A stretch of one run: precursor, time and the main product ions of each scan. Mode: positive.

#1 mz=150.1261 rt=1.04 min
90.9076; 7%
106.0598; 16%
107.0696; 7%
117.0643; 10%
119.0732; 10%
120.0798; 11%
122.0230; 10%
134.0976; 21%
135.1045; 100%
136.1060; 9%
148.1055; 4%
150.1254; 9%

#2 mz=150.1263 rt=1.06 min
106.0626; 7%
107.0722; 8%
108.0728; 8%
108.9061; 6%
115.0552; 9%
116.9307; 6%
119.0779; 6%
120.0794; 21%
121.0861; 6%
122.0956; 7%
134.0958; 41%
134.1349; 10%
134.9406; 7%
135.1032; 100%
135.1302; 5%
136.1068; 16%
137.8833; 5%
142.9439; 7%
150.1270; 15%

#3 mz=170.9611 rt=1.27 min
106.9646; 49%
111.0139; 17%
115.9664; 18%
116.9290; 100%
118.9276; 15%
120.9440; 21%
124.9733; 19%
124.9934; 20%
133.9759; 22%
134.1096; 5%
134.9425; 21%
135.0053; 14%
136.0200; 12%
142.9844; 20%
152.9522; 22%
154.9500; 17%
168.9215; 14%

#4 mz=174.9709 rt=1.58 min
97.9892; 14%
99.0480; 13%
115.9644; 11%
116.9382; 32%
116.9629; 15%
120.9431; 28%
120.9551; 17%
122.9494; 30%
133.9758; 17%
134.9520; 15%
138.9493; 100%
139.9497; 18%
140.9568; 16%
148.9494; 16%
150.9536; 25%
152.9521; 15%
156.9637; 58%
157.9622; 18%
158.9646; 11%
168.9706; 14%
174.9732; 30%

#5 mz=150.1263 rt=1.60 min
108.0769; 12%
108.9891; 13%
120.0819; 35%
121.0860; 23%
122.0185; 11%
134.0960; 46%
134.9381; 15%
135.0352; 8%
135.1037; 100%
136.1072; 23%
136.8265; 9%
137.1690; 6%
138.9509; 11%
150.1288; 48%

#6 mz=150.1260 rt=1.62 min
90.9019; 10%
93.0702; 16%
94.0655; 14%
103.0552; 16%
104.0475; 15%
107.0717; 15%
107.9797; 18%
108.0790; 17%
115.0552; 15%
116.9315; 21%
120.0802; 19%
121.0860; 15%
122.0933; 18%
134.0956; 66%
135.1032; 100%
136.1096; 20%
136.9873; 9%

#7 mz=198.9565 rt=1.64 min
96.9350; 13%
101.9521; 14%
112.9515; 9%
113.9414; 7%
116.9328; 9%
118.9494; 8%
120.9350; 11%
120.9547; 9%
122.9515; 17%
123.0076; 7%
130.9706; 7%
131.9724; 9%
138.9491; 100%
139.9568; 10%
140.9596; 50%
141.9558; 10%
141.9724; 10%
143.9474; 10%
150.9552; 15%
152.9522; 18%
156.9624; 28%
158.9696; 19%
159.0394; 7%
166.9562; 11%
168.9666; 8%
174.9717; 18%
175.9722; 9%
176.9780; 29%

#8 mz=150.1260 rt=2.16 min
116.9329; 8%
120.0791; 13%
122.0934; 12%
127.0376; 4%
134.0967; 47%
135.1045; 100%
136.1060; 9%
136.1664; 4%
138.0844; 8%
150.1240; 17%

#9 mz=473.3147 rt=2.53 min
133.0422; 19%
150.0055; 11%
199.0578; 6%
200.0642; 27%
207.0690; 29%
217.0730; 8%
223.0661; 16%
268.1271; 10%
276.8888; 10%
294.9030; 14%
296.8612; 5%
302.1411; 21%
316.3528; 17%
319.8633; 20%
335.1876; 14%
347.8647; 13%
361.0835; 10%
373.3748; 15%
376.8593; 11%
378.3676; 18%
388.8253; 14%
388.8842; 10%
407.8339; 14%
410.6763; 5%
432.9839; 16%
455.1635; 17%
473.3127; 100%

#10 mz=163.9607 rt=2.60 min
88.8904; 20%
95.0176; 17%
97.9587; 20%
100.9307; 16%
104.0090; 23%
106.9630; 22%
108.9602; 17%
111.9596; 19%
114.9506; 11%
115.9655; 21%
116.9329; 12%
116.9695; 16%
118.9798; 21%
120.0459; 16%
120.0786; 14%
124.9750; 100%
125.9363; 14%
126.9703; 23%
130.9798; 21%
132.1669; 11%
133.9791; 45%
134.0197; 20%
134.9452; 18%
135.9667; 22%
136.9501; 12%
141.0089; 20%
142.9833; 19%
149.9642; 17%

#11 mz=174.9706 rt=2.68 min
81.9570; 18%
101.9489; 16%
106.9646; 12%
116.9290; 12%
120.9458; 14%
122.9474; 29%
133.9803; 18%
134.9405; 13%
134.9775; 13%
138.9522; 66%
140.9534; 15%
148.9495; 13%
152.9571; 12%
156.9629; 42%
157.9570; 9%
157.9870; 5%
158.9690; 10%
159.1624; 10%
174.9722; 100%

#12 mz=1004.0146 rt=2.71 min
131.8307; 10%
297.1253; 5%
531.8293; 7%
753.1823; 8%
771.2086; 7%
792.2134; 8%
809.6790; 10%
843.9845; 9%
875.1058; 7%
943.9888; 100%
944.0892; 12%
944.9870; 20%
945.9955; 9%
949.2697; 7%

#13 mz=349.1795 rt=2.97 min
155.0390; 14%
159.0418; 11%
182.9839; 18%
192.9753; 14%
196.0089; 12%
227.0549; 12%
234.8884; 11%
241.0128; 14%
247.1034; 18%
251.8436; 16%
252.9502; 14%
258.8270; 16%
259.0740; 12%
260.9252; 18%
267.9153; 13%
273.8998; 11%
288.8882; 19%
302.8956; 19%
314.8607; 12%
339.4017; 14%
341.2374; 6%
349.1831; 100%

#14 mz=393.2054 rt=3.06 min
98.9768; 7%
101.9510; 9%
105.0345; 6%
132.0845; 8%
135.0469; 8%
138.1217; 5%
149.0267; 14%
170.0667; 8%
217.0468; 5%
223.8875; 8%
232.0029; 6%
233.0529; 6%
233.0772; 5%
243.0596; 7%
251.0819; 7%
253.1467; 9%
267.9025; 8%
274.8920; 7%
276.9320; 7%
329.1414; 6%
330.9093; 6%
332.8091; 6%
333.8592; 7%
336.1248; 7%
336.8732; 9%
354.9082; 12%
391.2427; 7%
393.2085; 100%

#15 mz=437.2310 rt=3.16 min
98.9728; 30%
136.0734; 65%
193.9803; 67%
207.1007; 52%
235.0075; 30%
243.0564; 80%
265.1116; 55%
268.9164; 47%
275.8699; 58%
281.9421; 68%
283.9272; 100%
299.1115; 89%
307.3385; 27%
325.8423; 71%
329.1702; 62%
334.1355; 56%
337.9186; 70%
338.8998; 62%
342.8682; 79%
345.2381; 70%
348.8232; 39%
351.1390; 36%
355.8799; 94%
362.0372; 70%
369.0536; 64%
400.1977; 70%
414.9303; 39%
417.1833; 97%

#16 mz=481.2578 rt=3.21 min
166.0446; 6%
208.0355; 8%
239.1043; 5%
257.0022; 9%
268.1664; 9%
276.8923; 6%
284.9913; 9%
293.1015; 7%
293.1355; 6%
311.0586; 11%
318.0259; 8%
330.9202; 5%
331.9201; 6%
334.1865; 7%
363.0680; 8%
364.9893; 9%
368.8872; 7%
368.9161; 8%
376.8943; 8%
388.0959; 5%
397.1697; 10%
441.2852; 7%
453.1069; 4%
475.2516; 4%
475.4382; 4%
479.3343; 5%
481.2601; 100%

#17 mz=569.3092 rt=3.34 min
95.0137; 16%
152.9473; 19%
163.0373; 17%
229.1380; 20%
253.1023; 18%
256.1828; 14%
308.8791; 19%
322.9782; 17%
347.9762; 15%
349.9950; 20%
364.4191; 16%
375.9289; 27%
390.6799; 16%
393.3830; 19%
397.1537; 15%
397.3640; 14%
430.8539; 13%
431.4027; 16%
433.8251; 13%
438.3051; 14%
449.1924; 13%
453.1957; 16%
454.0052; 14%
491.0252; 20%
507.5047; 19%
545.9569; 18%
554.2468; 17%
569.3155; 100%

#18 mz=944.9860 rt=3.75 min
115.0360; 36%
421.2213; 41%
510.2477; 28%
529.9951; 28%
705.7523; 45%
710.0255; 39%
715.2000; 30%
757.9904; 20%
804.7994; 18%
832.6331; 33%
884.9418; 19%
913.9124; 16%
915.4533; 16%
916.3146; 40%
922.2521; 16%
927.5299; 24%
928.4090; 11%
939.2221; 21%
944.9920; 100%

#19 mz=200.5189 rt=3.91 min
101.9491; 15%
107.9963; 14%
109.9659; 17%
114.0923; 15%
116.9307; 19%
122.0626; 20%
122.9469; 28%
128.0715; 18%
134.9421; 38%
138.0773; 19%
139.0072; 14%
139.9992; 18%
140.9579; 100%
150.9577; 17%
152.9502; 18%
157.9645; 17%
158.9290; 16%
158.9709; 55%
160.9649; 15%
162.1288; 15%
163.9203; 17%
165.0203; 15%
171.1247; 20%
173.0513; 18%
175.9722; 14%
176.9820; 50%
183.0487; 15%
198.0007; 15%

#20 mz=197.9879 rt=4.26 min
63.9249; 10%
110.0076; 16%
116.9285; 12%
116.9737; 21%
119.9717; 19%
122.9480; 16%
134.9467; 15%
138.9586; 34%
139.9526; 17%
140.9610; 44%
141.9582; 14%
150.9553; 9%
152.9498; 10%
154.9722; 17%
156.9653; 21%
157.9695; 15%
158.9688; 86%
164.9539; 14%
168.9283; 15%
170.9607; 20%
174.9738; 83%
174.9943; 15%
175.1917; 8%
176.9775; 100%
178.9176; 17%
181.0750; 20%
187.8647; 6%
194.9878; 14%

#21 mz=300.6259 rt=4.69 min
137.0897; 25%
149.9713; 25%
150.0517; 27%
157.9694; 30%
197.0691; 28%
201.1099; 25%
211.0977; 22%
222.1377; 45%
223.1169; 25%
226.1174; 24%
228.0515; 27%
230.1199; 44%
235.1106; 23%
235.1298; 35%
243.1058; 23%
244.1316; 86%
244.7439; 25%
247.0877; 24%
252.0868; 24%
253.1362; 100%
259.2529; 26%

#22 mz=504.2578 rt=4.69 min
111.0432; 4%
131.0844; 5%
157.0726; 4%
166.0623; 4%
217.0494; 4%
228.1477; 4%
244.1278; 5%
267.1697; 5%
273.1380; 4%
279.1684; 4%
288.8846; 4%
309.2636; 5%
313.1008; 5%
321.2599; 4%
353.2077; 4%
372.6712; 4%
376.1331; 4%
388.1543; 4%
388.9899; 6%
409.7007; 7%
419.2789; 5%
468.2356; 6%
486.2556; 4%
487.2476; 5%
488.2882; 5%
489.2397; 4%
492.0352; 5%
504.2641; 100%

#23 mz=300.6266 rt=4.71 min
92.0572; 29%
97.0635; 39%
110.0012; 37%
113.9859; 30%
143.1080; 32%
160.0548; 34%
160.9423; 30%
174.9097; 30%
177.0694; 29%
178.0745; 33%
181.0824; 32%
183.0754; 30%
187.0661; 36%
194.9348; 33%
196.0451; 40%
197.1082; 33%
200.0839; 30%
209.1130; 33%
217.1126; 33%
221.1174; 35%
239.2271; 36%
241.1363; 39%
243.1213; 36%
244.1334; 100%
253.1381; 68%
271.1400; 35%
290.1240; 33%
299.1216; 37%

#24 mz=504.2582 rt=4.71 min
97.0635; 19%
140.1475; 22%
217.1227; 16%
234.0715; 15%
277.0377; 14%
280.1801; 18%
287.1149; 24%
302.8747; 14%
304.9460; 19%
316.9936; 26%
325.3571; 14%
337.2966; 18%
346.1962; 14%
352.0715; 18%
355.2040; 22%
363.0524; 15%
396.8163; 14%
408.8390; 17%
408.9678; 19%
426.8311; 17%
429.8668; 22%
443.2685; 14%
447.2538; 15%
483.2063; 17%
486.2542; 20%
487.2707; 15%
489.3459; 18%
504.2620; 100%

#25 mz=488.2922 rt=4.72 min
177.0191; 4%
181.0909; 6%
183.0593; 4%
235.0958; 5%
249.1003; 3%
262.9351; 5%
266.9454; 3%
303.2248; 5%
312.9179; 4%
314.9702; 4%
351.0944; 4%
372.8520; 4%
375.3849; 4%
377.1916; 3%
379.2003; 4%
394.8447; 4%
412.3113; 4%
413.0714; 4%
413.2652; 14%
414.2748; 4%
431.2628; 3%
444.1910; 4%
446.8711; 4%
447.8729; 4%
470.2872; 13%
471.2917; 4%
472.2926; 5%
488.2980; 100%

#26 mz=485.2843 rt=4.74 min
107.9652; 89%
121.0641; 76%
205.1262; 87%
220.1361; 84%
253.0706; 89%
279.0555; 79%
319.2050; 75%
323.1211; 71%
339.8602; 84%
340.8809; 68%
354.8780; 83%
364.2253; 76%
365.4036; 98%
366.2449; 89%
368.2128; 75%
369.2331; 83%
369.8223; 94%
387.9192; 84%
407.8499; 68%
412.2877; 90%
423.8105; 73%
424.8600; 87%
424.8969; 70%
428.9927; 71%
445.3242; 76%
460.9989; 70%
483.1805; 71%
483.2741; 100%

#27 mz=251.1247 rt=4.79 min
97.9873; 15%
101.9466; 14%
105.0344; 18%
105.0712; 12%
121.0281; 100%
121.0619; 12%
123.0341; 15%
134.9498; 17%
149.0600; 99%
152.9522; 14%
156.9556; 15%
157.9195; 20%
160.0298; 20%
165.0254; 17%
169.0275; 14%
170.9762; 14%
177.0854; 13%
194.9128; 16%
198.8978; 13%
198.9568; 16%
199.1898; 14%
200.9464; 17%
205.0722; 18%
205.1266; 15%
208.9262; 15%
212.9758; 12%
216.9207; 13%
234.9312; 13%

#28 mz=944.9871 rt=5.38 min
135.0053; 33%
144.8418; 16%
333.1359; 25%
363.2121; 30%
436.2950; 25%
552.8422; 41%
578.8640; 32%
699.7591; 20%
746.7834; 27%
781.6620; 26%
843.4414; 25%
865.1614; 47%
904.4253; 17%
924.5262; 31%
924.7319; 50%
937.5152; 19%
942.4576; 19%
944.9949; 100%

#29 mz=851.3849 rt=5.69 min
305.1654; 4%
323.1215; 12%
356.9283; 6%
379.8327; 7%
395.1655; 7%
437.1934; 100%
438.0388; 5%
438.1960; 40%
438.2929; 8%
439.1986; 12%
439.3351; 6%
439.4436; 4%
440.6919; 4%
453.1748; 11%
486.8888; 7%
493.8166; 5%
506.8148; 5%
528.8278; 7%
551.8789; 5%
608.8878; 6%
632.0424; 8%
673.7306; 4%
702.0513; 6%
725.3646; 7%
807.9973; 10%
808.9833; 7%

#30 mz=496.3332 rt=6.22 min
104.1076; 40%
105.1100; 14%
121.0620; 13%
127.0802; 14%
140.0723; 15%
166.0677; 13%
184.0747; 100%
189.1135; 12%
199.0383; 12%
222.9237; 12%
235.0961; 15%
249.1894; 20%
283.0561; 13%
313.2752; 16%
324.1598; 12%
326.2485; 12%
343.1227; 15%
355.8688; 12%
384.0215; 16%
405.9996; 14%
423.2990; 14%
432.2392; 12%
436.2703; 13%
477.3452; 17%
478.3275; 29%
494.3474; 13%
494.7944; 16%
496.3362; 23%

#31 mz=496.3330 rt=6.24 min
104.1072; 42%
149.0929; 12%
166.0625; 9%
184.0736; 100%
192.0338; 10%
249.9083; 9%
258.1049; 12%
280.1904; 9%
285.1223; 9%
298.1279; 10%
319.9595; 9%
323.1249; 10%
343.9450; 14%
357.8725; 13%
359.9386; 9%
379.8014; 12%
380.8221; 9%
387.8528; 13%
392.8686; 10%
397.2014; 10%
406.8138; 11%
420.1722; 9%
420.3109; 12%
422.0385; 13%
435.3311; 11%
453.1533; 10%
458.7926; 14%
494.3282; 9%

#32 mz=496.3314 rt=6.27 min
122.0581; 20%
125.0000; 21%
154.0988; 16%
158.9640; 17%
181.0267; 14%
184.0730; 100%
185.0783; 19%
208.1387; 19%
238.1081; 18%
242.2843; 15%
253.1086; 14%
293.9742; 22%
308.2427; 16%
322.1845; 20%
323.2607; 15%
326.0721; 15%
329.1917; 14%
330.8656; 16%
332.8705; 17%
333.8698; 17%
338.8667; 16%
339.1781; 16%
350.0284; 15%
356.8565; 18%
383.1714; 14%
386.3060; 14%
388.8370; 14%
401.8514; 16%

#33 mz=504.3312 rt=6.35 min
104.1071; 29%
123.0364; 12%
188.1513; 14%
191.0726; 13%
195.0629; 14%
237.1174; 17%
237.1572; 13%
247.0723; 12%
261.1344; 16%
266.9586; 13%
298.9120; 13%
308.1101; 16%
316.9550; 15%
325.1817; 12%
333.8337; 14%
339.1894; 12%
358.1550; 14%
363.2159; 18%
375.8904; 14%
389.1709; 14%
407.1592; 18%
408.8677; 13%
411.8793; 12%
415.2628; 12%
445.2671; 100%
446.2676; 45%
501.3455; 13%
502.1970; 17%

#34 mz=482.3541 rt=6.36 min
104.1065; 100%
105.1120; 11%
121.0664; 12%
122.0340; 8%
124.9995; 22%
140.9735; 9%
149.1318; 12%
157.0803; 8%
166.0574; 8%
181.0750; 10%
184.0754; 49%
185.0813; 8%
209.0155; 10%
237.1116; 10%
251.0959; 8%
306.2127; 9%
347.2565; 10%
353.2044; 12%
357.1576; 8%
359.2174; 9%
380.8106; 9%
404.7854; 9%
406.1599; 8%
412.8210; 8%
422.2186; 8%
463.3268; 9%
479.9009; 8%
482.3575; 16%

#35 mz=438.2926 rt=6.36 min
107.0841; 13%
111.0412; 13%
123.1181; 12%
140.0793; 14%
155.1755; 15%
166.0984; 14%
223.0816; 18%
237.1113; 14%
247.1099; 16%
263.0935; 15%
266.2867; 100%
267.2917; 42%
268.8741; 14%
275.0607; 13%
275.1597; 14%
299.9590; 18%
323.1930; 13%
324.2170; 13%
337.1655; 13%
352.1953; 13%
357.6881; 14%
364.1002; 18%
364.2622; 15%
373.1290; 13%
377.2267; 18%
388.1548; 15%
398.1739; 13%
414.1807; 15%

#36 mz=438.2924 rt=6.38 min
115.0701; 15%
123.0452; 14%
139.1105; 14%
142.0222; 15%
150.9406; 15%
155.0119; 22%
169.0482; 15%
191.0698; 18%
212.0967; 14%
217.1200; 16%
252.1218; 16%
266.2839; 100%
267.2933; 24%
284.2972; 31%
289.2064; 14%
300.9144; 14%
301.8749; 15%
325.1206; 14%
331.1012; 19%
344.2367; 17%
360.2634; 17%
363.1286; 14%
371.1632; 27%
373.3096; 19%
379.2354; 14%
380.2321; 14%
405.1778; 16%
421.2540; 19%

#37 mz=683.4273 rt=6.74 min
107.9672; 18%
149.0587; 15%
158.9665; 17%
181.0882; 17%
204.1127; 13%
249.1913; 18%
265.1826; 20%
327.1761; 16%
336.2266; 13%
337.1760; 13%
341.9288; 14%
342.9047; 19%
366.9039; 15%
371.1552; 13%
412.2545; 13%
423.1878; 15%
424.2652; 12%
437.8215; 14%
442.6737; 18%
460.9432; 14%
491.3158; 16%
504.8669; 27%
552.7386; 15%
554.8040; 12%
570.9136; 12%
621.0770; 14%
625.0612; 17%
683.4330; 100%

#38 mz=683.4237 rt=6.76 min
137.0385; 10%
151.0799; 8%
209.0815; 12%
226.9560; 7%
237.1417; 6%
286.0403; 6%
318.2067; 9%
364.1911; 8%
371.1711; 8%
376.8979; 9%
385.8367; 7%
422.3328; 8%
427.2344; 7%
428.8361; 7%
438.8301; 10%
456.2128; 6%
503.7633; 8%
504.7822; 9%
527.9077; 7%
533.3218; 8%
534.2092; 10%
542.8409; 6%
581.3130; 10%
615.2930; 10%
631.2565; 6%
645.8557; 6%
681.3709; 9%
683.4310; 100%

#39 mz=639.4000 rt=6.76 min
184.0759; 8%
192.9422; 9%
222.1190; 9%
234.9433; 9%
269.1383; 8%
298.9978; 11%
301.1111; 9%
301.9370; 8%
309.1693; 9%
352.2286; 11%
356.2252; 6%
365.1336; 8%
367.2320; 7%
373.9095; 10%
394.2241; 8%
395.2324; 11%
396.9910; 9%
407.2834; 13%
432.1891; 6%
482.8391; 10%
521.2391; 7%
555.2685; 7%
579.3330; 9%
594.2292; 8%
596.0984; 10%
599.2902; 10%
637.3917; 14%
639.4055; 100%

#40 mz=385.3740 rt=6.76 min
95.0874; 15%
100.9986; 5%
147.8440; 11%
154.9449; 12%
157.0129; 10%
165.1327; 17%
188.9218; 13%
223.9081; 17%
243.1835; 13%
247.9583; 14%
249.1034; 14%
266.9519; 7%
270.9206; 11%
275.9259; 14%
282.8851; 11%
296.2100; 11%
296.9092; 8%
317.1922; 11%
324.3262; 100%
325.3275; 25%
325.3789; 5%
327.6985; 6%
335.0782; 8%
339.3981; 15%
365.1526; 11%
377.1607; 7%

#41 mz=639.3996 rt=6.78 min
155.0663; 9%
179.1810; 8%
270.3127; 13%
288.9253; 6%
290.1003; 7%
310.1113; 5%
325.1383; 5%
335.1255; 8%
335.2056; 7%
336.1208; 8%
348.8712; 6%
350.2033; 10%
350.8889; 6%
359.9648; 9%
371.1744; 8%
404.2246; 6%
419.8945; 8%
439.7601; 6%
454.8705; 7%
470.9052; 7%
478.8241; 7%
522.2664; 8%
555.2021; 6%
593.3804; 9%
636.3870; 7%
637.2307; 7%
637.4367; 6%
639.4047; 100%

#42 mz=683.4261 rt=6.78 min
124.0427; 11%
153.0530; 11%
175.0364; 12%
236.1314; 11%
251.1177; 12%
277.9527; 9%
308.7285; 15%
309.9080; 13%
335.1218; 12%
365.8792; 13%
372.1643; 11%
373.1863; 12%
403.3088; 13%
427.3453; 13%
455.3587; 15%
463.3863; 13%
481.1306; 11%
495.1214; 13%
502.8791; 11%
507.2354; 13%
508.3072; 12%
525.7834; 15%
533.7768; 9%
536.7835; 12%
567.7559; 16%
578.4326; 12%
660.0897; 19%
683.4304; 100%

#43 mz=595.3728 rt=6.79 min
107.9651; 14%
137.1317; 15%
139.0728; 14%
167.1104; 15%
209.1131; 14%
221.1530; 13%
226.9409; 13%
237.1176; 20%
262.9157; 19%
270.3148; 21%
271.3203; 16%
281.1271; 17%
302.1583; 13%
311.1074; 19%
367.9073; 13%
397.1931; 16%
410.8859; 13%
421.2291; 13%
422.8523; 15%
423.2985; 15%
446.8668; 17%
454.8662; 16%
512.9482; 15%
532.1228; 15%
535.3366; 18%
543.1005; 17%
582.7437; 14%
595.3817; 100%

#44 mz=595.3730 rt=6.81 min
123.0406; 82%
146.0994; 70%
203.1129; 66%
213.0510; 86%
232.0237; 58%
236.9209; 68%
253.1020; 56%
257.0432; 55%
270.3146; 57%
277.1726; 77%
281.1369; 83%
288.2117; 65%
295.1454; 61%
301.1384; 77%
309.1235; 65%
323.0636; 74%
370.1435; 100%
371.2048; 57%
372.1756; 71%
397.1690; 65%
410.8412; 57%
460.8788; 56%
464.8951; 62%
465.1441; 65%
533.3856; 88%
539.2758; 57%
558.3533; 69%
593.4155; 68%

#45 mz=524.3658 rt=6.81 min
104.1046; 66%
111.0830; 16%
121.1012; 16%
155.0088; 15%
166.0468; 17%
184.0733; 100%
193.0830; 16%
261.2208; 21%
267.1175; 16%
270.3277; 22%
301.1431; 38%
325.1488; 17%
330.8472; 17%
334.2441; 18%
341.2968; 15%
343.2326; 15%
350.0056; 16%
354.3005; 15%
361.2721; 18%
368.8657; 21%
368.9613; 22%
417.2923; 17%
447.2746; 16%
459.1458; 20%
507.3425; 19%
521.3522; 20%
522.2887; 17%
524.3722; 30%

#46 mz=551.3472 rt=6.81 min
115.9576; 71%
240.9168; 80%
270.3165; 94%
279.1316; 90%
295.9049; 93%
301.1349; 73%
307.1532; 77%
333.1498; 87%
333.2334; 61%
334.1750; 67%
341.8844; 100%
355.2001; 94%
368.9269; 73%
369.1180; 70%
369.1486; 62%
410.8170; 75%
419.2460; 71%
451.2947; 58%
462.2984; 61%
463.3045; 59%
477.2660; 67%
487.8192; 61%
489.3105; 59%
497.3244; 68%
503.2134; 59%
515.4028; 64%
532.5219; 91%
546.2817; 64%

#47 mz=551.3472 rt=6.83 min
117.9637; 13%
123.0407; 11%
135.0399; 8%
149.1001; 9%
181.0775; 8%
207.1177; 10%
223.0869; 8%
226.9500; 9%
249.1536; 8%
263.1255; 9%
277.1736; 9%
288.1309; 9%
349.0869; 9%
360.8716; 8%
369.9026; 8%
372.8827; 10%
393.0750; 9%
403.8646; 9%
420.2105; 9%
420.8657; 8%
432.8761; 9%
445.2612; 9%
447.3255; 11%
473.3701; 9%
480.8120; 8%
491.2586; 8%
507.2040; 8%
551.3542; 100%

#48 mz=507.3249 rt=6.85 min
137.1364; 12%
140.1405; 9%
172.1049; 10%
207.1036; 11%
230.1061; 9%
244.1218; 9%
246.9034; 8%
258.1584; 9%
279.0855; 12%
279.1587; 11%
281.1140; 9%
288.9266; 10%
296.1622; 8%
309.2850; 11%
315.1894; 9%
321.2174; 11%
323.2180; 9%
341.8592; 9%
353.0472; 12%
363.8534; 12%
381.2262; 9%
418.3304; 8%
419.3323; 9%
454.7902; 10%
459.2106; 9%
504.2863; 9%
505.3185; 10%
507.3270; 100%

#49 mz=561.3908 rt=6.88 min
137.0572; 13%
141.0892; 14%
158.9626; 14%
181.0856; 22%
195.0989; 13%
219.1422; 16%
252.9029; 15%
264.9657; 14%
269.1285; 17%
292.1957; 15%
294.1824; 15%
320.2265; 16%
334.2009; 13%
350.1476; 14%
361.2386; 13%
387.3865; 19%
388.8960; 15%
389.2925; 14%
395.4857; 23%
435.1774; 14%
447.2710; 13%
451.0924; 13%
455.7838; 14%
456.8721; 13%
507.5091; 16%
557.1555; 14%
557.3481; 17%
561.3935; 100%

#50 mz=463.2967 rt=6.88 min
156.0742; 19%
179.0639; 13%
216.1446; 17%
239.0796; 16%
262.9191; 13%
279.9606; 14%
296.2546; 13%
299.0598; 12%
301.1664; 16%
302.1342; 19%
315.2670; 16%
326.8489; 13%
338.8631; 15%
349.1652; 16%
356.8830; 14%
365.1396; 19%
373.3057; 15%
378.8560; 15%
379.2159; 14%
383.1481; 18%
391.2859; 15%
401.1744; 14%
403.1931; 16%
405.2938; 14%
427.1481; 14%
447.2878; 14%
458.3877; 14%
463.3030; 100%

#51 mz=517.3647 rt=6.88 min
135.0515; 15%
207.1322; 10%
217.1229; 11%
247.1661; 10%
257.1042; 10%
278.9126; 11%
297.1288; 11%
324.8945; 14%
333.2556; 10%
336.8877; 11%
345.9595; 12%
362.8745; 14%
371.2974; 11%
373.9789; 11%
374.8723; 13%
375.9135; 14%
397.8282; 11%
403.2811; 11%
405.3023; 10%
419.2344; 13%
429.3557; 16%
433.3236; 12%
459.3043; 11%
480.7817; 14%
501.2874; 10%
501.3186; 13%
515.3221; 10%
517.3671; 100%

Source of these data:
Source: Acropora yongei
Mass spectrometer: maXis
Material: coral tissue extract
Extract: 70% methanol
Method: C18 UPLC, positive ESI, maXis Q-TOF
Dataset: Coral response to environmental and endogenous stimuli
